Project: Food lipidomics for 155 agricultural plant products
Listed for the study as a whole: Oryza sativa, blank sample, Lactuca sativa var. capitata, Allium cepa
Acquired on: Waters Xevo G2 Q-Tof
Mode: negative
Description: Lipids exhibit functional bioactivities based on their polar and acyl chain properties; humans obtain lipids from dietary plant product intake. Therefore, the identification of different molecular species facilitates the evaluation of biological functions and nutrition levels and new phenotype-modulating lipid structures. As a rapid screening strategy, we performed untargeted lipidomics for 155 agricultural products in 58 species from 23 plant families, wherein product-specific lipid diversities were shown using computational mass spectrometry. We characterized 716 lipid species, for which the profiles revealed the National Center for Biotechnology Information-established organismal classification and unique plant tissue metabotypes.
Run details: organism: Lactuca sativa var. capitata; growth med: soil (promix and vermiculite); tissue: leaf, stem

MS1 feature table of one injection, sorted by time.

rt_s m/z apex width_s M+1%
238 712.491 1.7e4 8 45
238 383.352 3.6e3 14 -
238 775.535 1.5e3 10 -
238 1498.040 1.4e3 6 -
238 1490.028 1.4e3 8 -
238 766.541 7.9e2 8 -
240 685.481 4.5e4 9 42
240 747.517 1.6e4 8 45
240 1525.032 1.6e3 14 -
240 767.538 9.2e2 10 -
240 1494.037 7.1e2 8 -
242 738.507 2.8e4 8 49
242 861.549 1.7e3 9 -
244 961.612 3.9e4 4 52
244 711.499 5.0e3 9 -
244 776.542 1.6e3 10 -
246 847.550 1.3e3 6 -
246 978.604 1.2e3 4 -
246 848.564 8.5e2 7 -
247 987.628 5.8e3 4 64
247 814.552 1.3e3 7 -
248 773.537 1.4e3 4 -
249 802.563 6.1e4 7 49
249 797.544 1.3e4 6 51
249 1560.126 2.1e3 8 96
249 742.540 1.8e3 11 46
250 1468.055 1.4e3 5 -
250 661.489 7.3e2 3 24
251 714.510 6.3e4 6 45
251 1430.023 2.5e3 10 -
251 1472.073 2.1e3 6 96
251 816.573 8.9e2 9 -
253 823.559 2.0e4 5 52
253 1493.070 4.6e3 5 90
253 840.551 1.9e3 10 -
253 813.532 1.7e3 10 59
255 828.577 1.1e4 14 46
257 740.524 7.2e3 7 57
257 687.498 5.2e3 8 49
259 963.629 4.5e3 4 -
259 866.569 1.6e3 8 57
259 953.597 1.4e3 6 -
259 841.555 1.2e3 13 -
259 965.638 1.0e3 4 -
259 1498.081 7.1e2 8 71
260 968.508 1.1e3 6 84
261 713.513 4.1e3 10 -
261 767.539 1.1e3 4 -
261 792.529 1.0e3 13 -
262 816.556 3.8e3 5 40
262 789.531 3.3e3 4 67
262 782.530 7.8e2 4 -
264 799.560 1.5e4 4 46
264 854.588 1.0e3 8 73
264 728.522 9.8e2 5 -
264 411.384 7.6e2 3 35
265 989.644 5.0e3 4 50
266 968.511 3.7e3 8 -
266 989.544 1.7e3 9 -
267 951.513 2.8e5 6 74
267 965.530 7.0e3 6 74
267 825.578 4.6e3 6 47
267 970.512 1.4e3 8 35
267 1002.542 7.9e2 10 -
269 716.528 1.2e3 8 -
269 1004.498 1.1e3 7 -
270 995.536 3.0e3 5 59
270 941.487 2.0e3 6 76
270 1057.591 1.3e3 5 -
270 1059.574 8.8e2 4 32
271 197.807 1.3e3 3 -
271 992.539 9.3e2 8 -
272 990.538 1.8e3 9 -
273 804.576 6.6e3 11 54
274 1011.535 8.2e3 5 90
274 947.688 9.1e2 6 -
275 475.379 1.2e3 5 -
276 742.540 6.1e3 6 42
276 739.518 7.5e2 3 -
277 831.594 5.1e3 8 32
278 830.591 1.1e4 8 -
279 768.551 2.1e3 3 41
280 802.561 2.2e3 13 52
280 803.561 1.0e3 15 -
280 367.358 3.7e3 4 26
280 801.571 1.5e3 4 -
281 581.526 2.3e3 4 29
281 770.569 8.6e2 6 -
281 820.566 8.0e2 5 -
282 1275.875 9.0e2 4 -
283 965.531 1.2e3 5 -
284 951.514 5.2e4 5 75
284 968.508 3.1e3 4 63
284 990.533 1.8e3 8 79
284 941.485 1.6e3 6 73
284 966.530 1.4e3 6 45
284 989.540 1.0e3 5 -
284 1003.491 9.1e2 5 -
284 1019.525 7.8e2 4 61
286 992.514 7.6e2 6 70
288 912.610 2.0e3 6 48
288 741.547 1.6e3 6 59
288 827.587 1.5e3 6 76
288 768.562 9.8e2 8 -
289 860.647 1.2e4 5 55
289 814.641 6.2e3 5 57
289 899.674 9.2e2 5 83
290 850.618 6.7e3 6 55
290 928.645 1.0e3 7 -
290 877.638 6.3e3 5 48
290 886.663 3.5e3 5 43
290 903.653 1.7e3 5 -
290 840.662 1.7e3 5 -
291 876.634 2.6e3 5 -
291 180.840 1.4e3 8 -
292 176.843 2.2e3 12 -
292 178.842 3.2e3 6 -
292 856.610 1.3e3 6 -
292 1017.674 9.0e2 3 85
292 803.566 9.8e2 13 -
292 814.557 8.3e2 7 -
293 693.452 8.3e2 4 48
293 840.574 7.4e2 3 -
294 450.350 2.6e3 6 -
294 831.584 8.6e2 1 -
294 671.462 1.3e3 2 -
294 912.663 8.3e2 2 -
295 695.464 1.1e3 10 -
295 451.353 7.7e2 4 28
295 844.646 7.2e2 5 -
295 935.518 4.8e3 4 71
296 938.528 1.1e3 2 -
296 834.616 9.3e2 2 -
296 952.519 9.4e2 7 -
296 912.676 7.3e2 4 92
296 912.666 9.0e2 3 -
297 671.465 1.0e3 5 -
297 693.455 7.4e2 3 -
297 802.560 1.1e3 8 -
298 450.345 1.2e3 1 -
298 767.559 1.4e3 6 -
298 109.042 9.1e2 4 -
298 832.610 1.3e3 12 -
298 951.523 9.1e2 2 -
298 830.596 1.0e3 3 -
298 974.705 7.4e2 3 33
299 531.443 3.2e3 4 50
300 461.400 1.6e3 4 28
300 767.567 1.3e3 3 68
302 874.660 2.6e3 4 57
302 866.630 1.4e3 4 -
302 891.652 1.2e3 5 67
302 828.661 9.8e2 5 70
302 695.471 7.8e2 3 -
303 864.633 3.1e3 4 -
303 926.625 1.0e3 4 -
303 503.411 4.0e3 4 39
303 828.650 1.0e3 3 -
303 867.642 7.7e2 4 -
304 770.570 4.2e3 5 47
304 953.528 3.3e3 6 71
304 865.635 1.6e3 4 -
304 970.521 9.1e2 1 -
304 891.637 7.2e2 3 -
305 844.650 7.1e2 2 -
306 796.587 1.1e3 5 -
306 969.522 1.2e3 4 93
306 695.465 9.7e2 8 -
306 834.627 8.9e2 4 -
307 534.458 7.4e2 4 -
307 842.590 1.3e3 7 -
308 693.448 8.5e2 6 -
308 609.558 2.1e3 3 44
308 533.458 1.5e3 4 -
308 883.537 1.5e3 3 59
308 180.840 1.3e3 4 -
308 802.560 9.4e2 2 -
309 671.467 1.0e3 8 -
309 843.596 7.8e2 5 -
309 688.566 4.6e3 4 48
309 750.553 8.1e2 3 -
310 698.593 6.3e3 4 42
310 715.581 5.5e3 4 42
310 176.844 1.4e3 10 -
310 691.562 1.3e3 3 -
311 395.391 3.5e3 5 28
311 652.588 3.3e3 4 49
311 1547.128 1.5e3 5 50
311 977.553 1.4e3 7 -
311 1545.118 1.4e3 5 -
311 197.809 1.0e3 9 -
312 1287.921 5.9e3 6 100
312 989.493 1.9e3 9 -
312 929.501 1.2e3 6 86
312 930.500 8.2e2 8 51
312 724.607 7.5e2 6 -
313 937.871 1.9e3 5 -
313 928.512 1.4e3 11 -
313 1081.408 1.0e3 9 100
314 937.533 4.6e5 7 72
314 951.549 1.2e4 7 78
314 938.695 3.5e3 9 -
314 938.887 1.1e3 6 -
314 991.503 1.1e3 9 70
315 954.537 4.2e3 7 62
315 943.561 8.5e2 8 -
316 888.681 4.7e3 6 61
318 975.563 1.6e3 7 -
318 988.560 1.1e3 12 -
318 796.595 7.2e2 12 56
319 976.565 1.8e3 13 77
319 956.528 9.7e2 12 -
319 843.680 9.1e2 7 43
319 905.673 9.9e2 7 52
320 878.653 1.2e3 10 -
320 1045.707 7.1e2 7 73
321 997.563 8.7e3 6 83
321 880.656 1.0e3 3 40
322 769.585 7.3e2 10 -
322 1015.557 1.1e3 3 -
322 671.468 7.6e2 5 -
323 654.607 1.5e3 4 38
323 879.644 1.4e3 3 -
323 988.537 8.4e2 2 -
323 987.534 7.9e2 5 -
324 690.585 4.5e3 4 45
324 869.620 7.9e2 4 -
324 863.653 7.5e2 4 -
324 717.605 5.8e3 3 42
324 1014.551 1.3e3 6 -
324 872.689 1.2e3 5 42
324 954.536 1.0e3 2 -
324 744.620 7.7e2 4 -
324 700.606 4.6e3 3 -
324 178.842 3.8e3 9 -
324 176.844 2.7e3 6 -
324 180.840 1.7e3 7 -
324 842.602 1.4e3 5 -
324 862.661 1.3e3 4 65
324 716.603 1.2e3 4 -
324 743.619 9.8e2 4 -
324 672.575 6.2e3 3 36
324 699.593 6.2e3 4 -
324 682.603 4.8e3 5 -
324 673.575 2.2e3 4 -
324 734.571 9.1e2 3 -
324 707.516 8.9e2 3 53
324 893.668 7.3e2 3 -
325 702.586 6.7e3 4 42
325 729.604 5.8e3 4 47
325 675.566 9.9e2 4 -
325 714.615 8.1e2 3 -
325 693.453 7.1e2 6 -
326 725.607 8.3e2 4 -
326 974.726 8.1e2 3 -
326 666.609 1.9e3 5 42
326 728.598 7.7e2 3 -
326 843.604 1.1e3 7 -
326 766.617 9.3e2 3 -
327 683.607 2.4e3 5 -
327 811.627 2.3e3 6 -
327 764.577 9.8e2 6 -
327 695.469 8.1e2 6 -
327 712.613 3.1e3 5 46
327 693.467 7.4e2 3 -
327 1000.744 1.4e3 4 -
327 842.590 1.4e3 2 -
327 708.622 1.3e3 3 -
327 795.588 9.4e2 3 -
328 765.619 2.8e3 5 53
328 801.598 7.3e2 5 -
328 868.630 1.4e3 5 -
328 893.660 1.2e3 7 -
328 795.597 8.4e2 5 -
328 671.474 7.7e2 5 -
328 802.582 7.6e2 3 -
328 974.740 7.1e2 4 -
328 867.641 1.1e3 5 -
328 1001.749 9.7e2 4 -
328 109.040 8.0e2 7 11
329 559.476 7.3e3 5 43
329 622.468 8.8e2 3 -
329 892.674 7.3e2 4 -
330 902.699 1.1e3 5 -
331 824.622 2.1e3 7 42
332 798.605 5.2e3 8 65
332 976.558 2.2e3 7 -
332 929.510 1.2e3 8 -
333 937.538 7.9e4 6 74
333 954.531 3.2e3 6 49
333 951.549 1.8e3 7 82
333 989.512 1.2e3 7 -
333 197.807 7.3e2 8 -
334 990.533 1.6e3 7 -
334 928.514 1.1e3 7 -
335 977.555 1.6e3 6 48
335 987.565 9.9e2 6 -
335 990.502 7.7e2 9 -
337 941.552 1.0e3 4 -
337 684.615 1.8e3 8 59
337 561.492 1.2e3 4 -
337 562.492 8.9e2 3 -
338 871.625 1.1e3 6 -
338 881.654 7.5e3 7 63
338 886.667 7.3e2 8 -
340 764.655 2.7e3 6 -
340 696.622 1.6e3 7 -
342 726.627 3.3e4 7 49
342 680.622 1.8e4 7 47
342 716.599 1.0e4 8 46
342 743.617 9.6e3 8 52
342 778.594 3.0e3 7 57
342 765.646 2.4e3 6 -
342 766.643 2.0e3 7 -
342 752.645 1.0e3 6 -
342 860.474 7.1e2 7 -
343 559.476 4.1e3 7 40
344 797.609 2.3e3 8 -
345 916.712 3.9e3 7 57
345 895.675 1.3e3 7 81
345 968.674 1.1e3 4 52
345 871.698 1.1e3 4 -
346 423.422 8.4e3 5 31
346 824.623 2.4e3 7 59
346 906.683 2.4e3 5 -
346 933.700 1.5e3 5 -
346 908.681 1.5e3 5 32
347 1073.739 2.8e3 6 80
347 1063.703 7.9e2 5 57
347 909.673 8.9e2 4 33
348 869.654 3.4e3 6 -
348 870.654 3.1e3 4 -
348 812.620 1.6e3 6 64
348 886.657 1.1e3 14 -
348 109.040 9.2e2 2 -
349 871.640 1.7e3 2 52
349 1007.732 9.2e2 4 -
349 695.465 8.8e2 20 -
349 176.847 8.6e2 3 -
350 881.653 4.0e3 4 73
350 1079.742 1.1e3 5 -
350 938.539 7.6e2 10 -
351 720.619 1.7e3 2 49
351 698.637 9.4e2 1 -
351 683.637 1.6e3 4 31
351 871.628 1.1e3 2 -
351 766.666 8.5e2 4 -
351 718.612 4.1e3 5 -
351 781.607 7.9e2 7 -
352 728.641 6.4e3 5 51
352 745.634 3.4e3 5 53
352 895.666 2.5e3 13 52
352 857.653 3.3e3 5 55
352 682.636 3.3e3 5 -
352 719.616 2.3e3 4 69
352 698.627 7.6e2 3 -
352 780.608 1.7e3 7 -
352 180.842 8.5e2 4 -
353 895.673 1.8e3 7 74
353 870.627 8.6e2 9 -
353 912.668 7.1e2 20 70
354 547.470 9.4e2 5 -
354 748.661 9.0e2 4 -
354 671.465 8.0e2 15 -
354 732.607 1.1e3 6 -
355 710.633 2.0e4 5 45
355 727.623 3.8e3 6 -
355 700.604 3.5e3 5 50
355 664.626 2.1e3 5 50
355 885.661 1.5e3 2 -
355 762.592 1.3e3 6 36
355 768.654 8.9e2 4 -
356 740.645 2.6e3 5 40
356 730.607 1.5e3 5 -
356 694.631 1.4e3 5 -
357 883.667 1.4e4 7 68
357 1027.751 1.6e3 10 80
357 886.674 8.0e2 8 -
358 873.645 1.6e3 8 58
358 900.666 1.0e3 5 -
360 587.505 9.6e3 6 44
361 845.654 2.4e3 6 48
361 514.505 7.8e2 8 -
362 826.632 1.4e4 6 54
362 857.647 3.2e3 7 47
362 983.733 1.0e3 6 -
362 910.686 9.3e2 8 -
362 514.493 9.2e2 4 -
362 765.614 8.2e2 12 -
365 869.557 9.2e3 5 79
366 871.667 1.5e3 3 -
366 729.637 1.3e3 5 -
367 712.644 4.4e3 5 59
367 702.618 1.5e3 5 59
368 589.522 8.9e2 9 38
369 764.613 1.5e3 16 -
369 772.643 1.4e3 5 -
369 1003.746 1.3e3 6 83
370 849.639 1.4e3 6 69
370 724.641 1.2e3 5 -
